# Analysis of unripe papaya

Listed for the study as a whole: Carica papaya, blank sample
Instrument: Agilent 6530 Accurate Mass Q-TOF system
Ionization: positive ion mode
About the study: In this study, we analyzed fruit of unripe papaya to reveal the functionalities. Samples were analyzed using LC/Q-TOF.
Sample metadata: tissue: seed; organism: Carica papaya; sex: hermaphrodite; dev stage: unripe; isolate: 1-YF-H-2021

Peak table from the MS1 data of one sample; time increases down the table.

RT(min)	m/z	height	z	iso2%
19.13	122.964	1.7e3	-	-
19.14	238.681	1.4e3	-	-
19.14	475.352	3.6e3	-	-
19.15	252.198	2.7e3	-	-
19.15	112.009	1.6e3	-	-
19.15	182.190	1.6e3	-	-
19.15	441.154	1.5e3	-	-
19.16	503.382	1.6e3	-	-
19.16	252.699	1.2e3	-	-
19.16	252.195	3.0e3	-	-
19.17	383.262	1.7e3	1	-
19.17	182.970	1.3e3	-	-
19.19	238.681	1.7e3	-	-
19.22	217.109	1.6e3	-	-
19.22	217.106	1.8e3	-	-
19.26	223.986	1.7e3	-	-
19.27	238.683	1.6e3	-	-
19.29	252.196	1.3e3	-	-
19.30	383.259	1.8e3	-	-
19.30	238.679	1.4e3	-	-
19.31	223.989	1.7e3	-	-
19.31	475.355	3.0e3	-	-
19.32	383.265	1.9e3	-	-
19.33	128.023	1.2e3	-	-
19.33	182.971	1.3e3	-	-
19.34	383.269	1.3e3	-	-
19.35	149.952	1.6e3	-	-
19.37	383.259	1.2e3	-	-
19.37	217.104	1.3e3	-	-
19.37	266.099	3.2e3	1	-
19.38	158.965	2.2e3	-	-
19.39	238.179	3.6e3	-	-
19.40	128.024	1.2e3	-	-
19.41	180.156	1.3e3	-	-
19.42	112.006	1.9e3	-	-
19.44	158.964	2.5e3	-	-
19.44	168.052	2.4e3	-	-
19.47	475.349	2.9e3	-	-
19.49	217.105	1.4e3	-	-
19.50	182.969	1.4e3	-	-
19.50	223.987	1.8e3	-	-
19.55	198.942	1.3e3	-	-
19.59	198.937	1.3e3	-	-
19.62	149.955	1.2e3	-	-
19.62	511.314	3.7e3	-	-
19.63	256.162	1.6e3	-	-
19.64	182.970	1.3e3	-	-
19.64	512.319	1.2e3	-	-
19.64	149.951	1.7e3	-	-
19.65	108.073	1.6e3	-	-
19.66	223.990	1.6e3	-	-
19.66	238.179	2.9e3	-	-
19.69	184.023	2.3e3	-	-
19.69	476.351	1.3e3	-	-
19.69	475.351	2.3e3	-	-
19.69	368.057	1.8e3	-	-
19.69	384.027	1.4e3	-	-
19.71	182.968	1.5e3	-	-
19.71	185.113	2.9e3	-	-
19.72	165.137	1.4e3	-	-
19.75	168.049	3.0e3	-	-
19.76	128.024	1.3e3	-	-
19.77	149.953	1.5e3	-	-
19.79	158.965	2.0e3	-	-
19.82	182.970	1.3e3	-	-
19.83	475.350	2.1e3	-	-
19.85	241.708	1.3e3	-	-
19.87	241.705	1.5e3	-	-
19.89	158.966	2.0e3	-	-
19.91	182.968	1.3e3	-	-
19.92	475.349	2.3e3	-	-
19.93	198.939	1.2e3	-	-
19.93	180.161	1.3e3	-	-
19.96	182.971	1.2e3	-	-
19.98	149.952	1.5e3	-	-
19.98	182.968	1.5e3	-	-
20.02	209.081	1.9e3	-	-
20.02	182.971	1.2e3	-	-
20.03	475.353	1.7e3	1	-
20.07	238.179	2.8e3	-	-
20.09	122.964	1.5e3	-	-
20.11	168.049	3.3e3	-	-
20.13	152.036	1.2e3	-	-
20.18	224.184	2.4e3	-	-
20.18	149.951	1.7e3	-	-
20.18	309.224	2.3e3	-	-
20.23	198.939	1.5e3	-	-
20.25	129.053	2.0e3	-	-
20.25	223.987	1.9e3	-	-
20.29	493.362	3.0e3	1	-
20.29	182.970	1.5e3	-	-
20.30	475.354	1.7e3	-	-
20.36	238.181	2.1e3	2	-
20.36	152.037	1.3e3	-	-
20.39	198.938	1.3e3	-	-
20.39	182.969	1.3e3	-	-
20.39	475.352	1.5e3	-	-
20.43	152.037	1.3e3	-	-
20.44	149.953	1.6e3	-	-
20.49	475.352	1.6e3	-	-
